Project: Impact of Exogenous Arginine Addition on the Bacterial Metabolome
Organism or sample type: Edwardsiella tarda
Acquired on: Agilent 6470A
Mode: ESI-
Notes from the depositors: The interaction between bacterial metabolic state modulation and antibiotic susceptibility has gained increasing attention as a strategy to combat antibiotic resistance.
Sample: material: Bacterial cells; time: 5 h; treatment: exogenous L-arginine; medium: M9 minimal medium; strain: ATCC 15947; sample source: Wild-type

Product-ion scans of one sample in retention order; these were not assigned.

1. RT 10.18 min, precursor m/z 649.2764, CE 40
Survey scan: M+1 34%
Masse 78.9578 Int. 100
Masse 88.0165 Int. 7
Masse 99.9438 Int. 7
Masse 104.9531 Int. 13
Masse 152.9946 Int. 68
Masse 171.0054 Int. 54
Masse 220.9238 Int. 36
Masse 267.2339 Int. 10
Masse 383.0694 Int. 9
Masse 421.2406 Int. 14
Masse 501.0126 Int. 9
Masse 509.8865 Int. 8
Masse 649.2809 Int. 27

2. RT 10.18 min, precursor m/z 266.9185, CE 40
Masse 219.8113 Int. 100

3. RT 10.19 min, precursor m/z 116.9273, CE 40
Masse 99.9246 Int. 19
Masse 100.9246 Int. 4
Masse 116.9276 Int. 100

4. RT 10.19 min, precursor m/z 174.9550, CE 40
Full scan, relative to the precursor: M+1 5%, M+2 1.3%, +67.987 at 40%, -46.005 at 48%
Masse 118.9650 Int. 35
Masse 146.9601 Int. 100
Masse 160.9756 Int. 6
Masse 174.9551 Int. 14

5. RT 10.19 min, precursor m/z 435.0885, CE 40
Masse 78.9578 Int. 5
Masse 267.2331 Int. 100

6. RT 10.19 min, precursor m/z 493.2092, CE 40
Masse 78.9578 Int. 18
Masse 140.0107 Int. 5
Masse 196.0375 Int. 9
Masse 217.8374 Int. 9
Masse 267.2328 Int. 21
Masse 295.2638 Int. 31
Masse 296.2672 Int. 100
Masse 435.2517 Int. 5
Masse 493.2130 Int. 7

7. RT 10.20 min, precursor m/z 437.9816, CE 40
Masse 78.9578 Int. 9
Masse 110.9840 Int. 5
Masse 267.2328 Int. 51
Masse 268.2363 Int. 48
Masse 269.2393 Int. 100
Masse 270.2420 Int. 9

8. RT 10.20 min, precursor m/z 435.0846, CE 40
Masse 78.9578 Int. 4
Masse 267.2330 Int. 100

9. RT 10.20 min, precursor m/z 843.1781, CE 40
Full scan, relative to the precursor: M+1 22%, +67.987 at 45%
Masse 87.9908 Int. 6
Masse 112.9844 Int. 73
Masse 167.0097 Int. 7
Masse 180.9722 Int. 15
Masse 248.9599 Int. 16
Masse 267.2325 Int. 100
Masse 435.2519 Int. 17
Masse 503.2376 Int. 36
Masse 571.2225 Int. 13

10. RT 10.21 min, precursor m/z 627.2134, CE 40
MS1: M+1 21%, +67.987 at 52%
Masse 112.9842 Int. 15
Masse 255.2326 Int. 100
Masse 256.2367 Int. 6
Masse 423.2505 Int. 41
Masse 491.2362 Int. 25

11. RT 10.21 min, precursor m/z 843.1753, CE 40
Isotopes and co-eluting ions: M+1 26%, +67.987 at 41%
Masse 78.9577 Int. 8
Masse 112.9844 Int. 85
Masse 167.0118 Int. 9
Masse 180.9723 Int. 12
Masse 219.0142 Int. 26
Masse 219.0412 Int. 32
Masse 248.9595 Int. 26
Masse 267.2337 Int. 100
Masse 280.9506 Int. 8
Masse 435.2514 Int. 21
Masse 503.2379 Int. 48
Masse 542.3486 Int. 8
Masse 574.4841 Int. 9

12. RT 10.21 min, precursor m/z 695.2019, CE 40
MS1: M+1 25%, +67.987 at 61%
Masse 56.9653 Int. 7
Masse 78.9574 Int. 10
Masse 112.9845 Int. 31
Masse 185.0206 Int. 7
Masse 195.0513 Int. 6
Masse 218.8224 Int. 18
Masse 218.8441 Int. 34
Masse 218.8656 Int. 15
Masse 255.2323 Int. 100
Masse 255.2595 Int. 10
Masse 423.2531 Int. 23
Masse 491.2428 Int. 41

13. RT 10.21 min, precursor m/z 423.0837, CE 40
Masse 255.2331 Int. 100

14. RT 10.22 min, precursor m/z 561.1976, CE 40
Masse 78.9578 Int. 31
Masse 102.9554 Int. 14
Masse 152.9948 Int. 26
Masse 217.8907 Int. 15
Masse 217.9281 Int. 41
Masse 217.9671 Int. 14
Masse 224.8518 Int. 19
Masse 267.2329 Int. 100
Masse 268.2369 Int. 14
Masse 295.2626 Int. 22
Masse 296.2686 Int. 58
Masse 435.2514 Int. 16
Masse 493.2141 Int. 43
Masse 493.3123 Int. 55

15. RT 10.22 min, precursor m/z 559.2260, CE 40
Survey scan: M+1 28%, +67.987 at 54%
Masse 78.9579 Int. 6
Masse 217.9393 Int. 10
Masse 218.7450 Int. 5
Masse 255.2328 Int. 100
Masse 295.2636 Int. 4
Masse 423.2520 Int. 42
Masse 491.2375 Int. 19

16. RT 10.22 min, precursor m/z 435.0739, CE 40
Masse 78.9579 Int. 8
Masse 110.9840 Int. 6
Masse 167.0105 Int. 6
Masse 267.2333 Int. 100

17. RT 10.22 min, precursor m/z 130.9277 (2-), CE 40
Masse 100.9324 Int. 28
Masse 115.9196 Int. 100
Masse 116.9194 Int. 7

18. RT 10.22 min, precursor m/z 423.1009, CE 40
Masse 255.2332 Int. 100

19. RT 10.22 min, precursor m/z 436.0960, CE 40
Masse 78.9578 Int. 10
Masse 110.9840 Int. 7
Masse 167.0106 Int. 9
Masse 267.2336 Int. 100
Masse 268.2366 Int. 45

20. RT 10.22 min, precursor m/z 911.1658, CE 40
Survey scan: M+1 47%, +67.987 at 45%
Masse 78.9578 Int. 15
Masse 112.9844 Int. 89
Masse 152.0138 Int. 10
Masse 167.0104 Int. 14
Masse 180.9720 Int. 19
Masse 248.9592 Int. 29
Masse 267.2327 Int. 100
Masse 316.9481 Int. 12
Masse 347.1225 Int. 10
Masse 435.2489 Int. 19
Masse 503.2396 Int. 41
Masse 571.2249 Int. 15
Masse 693.6533 Int. 13
Masse 854.4818 Int. 10

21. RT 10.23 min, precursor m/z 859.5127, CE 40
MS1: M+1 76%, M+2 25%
Masse 78.9575 Int. 20
Masse 110.9841 Int. 10
Masse 152.9946 Int. 11
Masse 203.0399 Int. 9
Masse 255.2328 Int. 100
Masse 267.2322 Int. 89
Masse 423.2512 Int. 56
Masse 435.2479 Int. 50
Masse 471.1243 Int. 8
Masse 711.6814 Int. 9

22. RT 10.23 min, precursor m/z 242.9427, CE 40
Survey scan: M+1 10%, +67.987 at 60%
Masse 118.9652 Int. 16
Masse 146.9600 Int. 76
Masse 174.9552 Int. 100

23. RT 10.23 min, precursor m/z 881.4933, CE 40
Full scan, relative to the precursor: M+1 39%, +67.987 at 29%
Masse 78.9579 Int. 16
Masse 110.9842 Int. 10
Masse 167.0108 Int. 6
Masse 185.0212 Int. 8
Masse 223.0318 Int. 5
Masse 223.0555 Int. 4
Masse 255.2326 Int. 100
Masse 267.2324 Int. 88
Masse 423.2510 Int. 46
Masse 435.2521 Int. 49
Masse 881.4951 Int. 14

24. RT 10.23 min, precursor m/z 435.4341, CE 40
Masse 78.9578 Int. 9
Masse 110.9840 Int. 6
Masse 167.0105 Int. 8
Masse 267.2332 Int. 100
Masse 268.2362 Int. 5

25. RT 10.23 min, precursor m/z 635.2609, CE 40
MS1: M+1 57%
Masse 78.9578 Int. 100
Masse 152.9948 Int. 76
Masse 171.0051 Int. 35
Masse 218.7520 Int. 37
Masse 218.7813 Int. 18
Masse 227.2005 Int. 35
Masse 228.2049 Int. 23
Masse 234.7527 Int. 14
Masse 255.2330 Int. 18
Masse 256.2368 Int. 16
Masse 350.2674 Int. 13
Masse 470.1510 Int. 13
Masse 472.3527 Int. 14
Masse 635.2589 Int. 39

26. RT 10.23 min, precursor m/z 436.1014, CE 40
Masse 78.9578 Int. 14
Masse 110.9840 Int. 10
Masse 167.0106 Int. 10
Masse 267.2329 Int. 44
Masse 268.2365 Int. 100

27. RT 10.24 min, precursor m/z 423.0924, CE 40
Masse 255.2331 Int. 100

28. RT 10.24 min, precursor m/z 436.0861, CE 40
Masse 78.9578 Int. 9
Masse 110.9840 Int. 7
Masse 167.0104 Int. 11
Masse 267.2333 Int. 100
Masse 268.2364 Int. 49

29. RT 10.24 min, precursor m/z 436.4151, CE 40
Masse 78.9578 Int. 12
Masse 110.9840 Int. 8
Masse 167.0105 Int. 8
Masse 267.2329 Int. 26
Masse 268.2366 Int. 100

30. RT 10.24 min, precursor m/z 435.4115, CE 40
Masse 78.9578 Int. 9
Masse 110.9840 Int. 8
Masse 167.0105 Int. 9
Masse 267.2332 Int. 100
